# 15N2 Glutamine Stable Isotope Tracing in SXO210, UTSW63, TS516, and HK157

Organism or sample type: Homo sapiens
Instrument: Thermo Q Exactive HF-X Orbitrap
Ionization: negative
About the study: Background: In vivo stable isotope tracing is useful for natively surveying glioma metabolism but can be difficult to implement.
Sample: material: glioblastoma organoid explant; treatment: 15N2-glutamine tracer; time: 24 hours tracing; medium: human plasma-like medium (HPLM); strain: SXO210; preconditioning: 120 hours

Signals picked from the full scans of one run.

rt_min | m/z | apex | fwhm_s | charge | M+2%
12.98 | 290.893 | 5.0e4 | 16 | - | -
13.00 | 302.051 | 4.7e5 | 10 | 1 | -
13.00 | 240.051 | 1.8e5 | 7 | - | -
13.00 | 110.025 | 1.3e5 | 20 | - | -
13.00 | 358.018 | 6.4e4 | 9 | - | -
13.02 | 342.044 | 1.2e5 | 13 | - | -
13.05 | 185.154 | 5.2e4 | 23 | - | -
13.07 | 167.023 | 8.5e5 | 58 | - | -
13.07 | 121.055 | 3.1e5 | 8 | - | -
13.07 | 77.040 | 2.9e5 | 10 | - | -
13.07 | 191.020 | 1.8e5 | 39 | - | -
13.07 | 124.040 | 1.3e5 | 7 | - | -
13.07 | 166.063 | 9.1e4 | 7 | - | -
13.07 | 134.047 | 9.0e4 | 19 | - | -
13.07 | 135.971 | 8.6e4 | 13 | - | -
13.07 | 123.036 | 7.6e4 | 17 | - | -
13.07 | 143.035 | 7.4e4 | 16 | - | -
13.07 | 292.946 | 6.5e4 | 30 | - | -
13.07 | 197.958 | 6.1e4 | 5 | - | -
13.07 | 234.976 | 4.8e4 | 42 | - | -
13.09 | 208.934 | 4.1e5 | 111 | - | -
13.09 | 156.998 | 1.9e5 | 52 | - | -
13.09 | 145.050 | 1.0e5 | 21 | - | -
13.09 | 196.983 | 7.5e4 | 46 | - | -
13.09 | 133.014 | 7.4e4 | 7 | - | -
13.09 | 137.035 | 5.8e4 | 22 | - | -
13.09 | 418.901 | 5.5e4 | 39 | - | -
13.09 | 261.072 | 5.2e4 | 8 | - | -
13.09 | 88.988 | 5.0e4 | 19 | - | -
13.09 | 94.030 | 4.9e4 | 109 | - | -
13.09 | 312.172 | 4.8e4 | 15 | - | -
13.11 | 124.007 | 1.9e5 | 89 | - | -
13.11 | 165.006 | 1.8e5 | 6 | - | -
13.11 | 96.977 | 6.1e4 | 21 | - | -
13.11 | 233.924 | 6.1e4 | 126 | - | -
13.11 | 147.030 | 5.8e4 | 20 | - | -
13.13 | 196.976 | 2.0e5 | 12 | - | -
13.13 | 119.011 | 9.3e4 | 9 | - | -
13.13 | 356.898 | 6.2e4 | 50 | - | -
13.13 | 225.062 | 4.6e4 | 17 | - | -
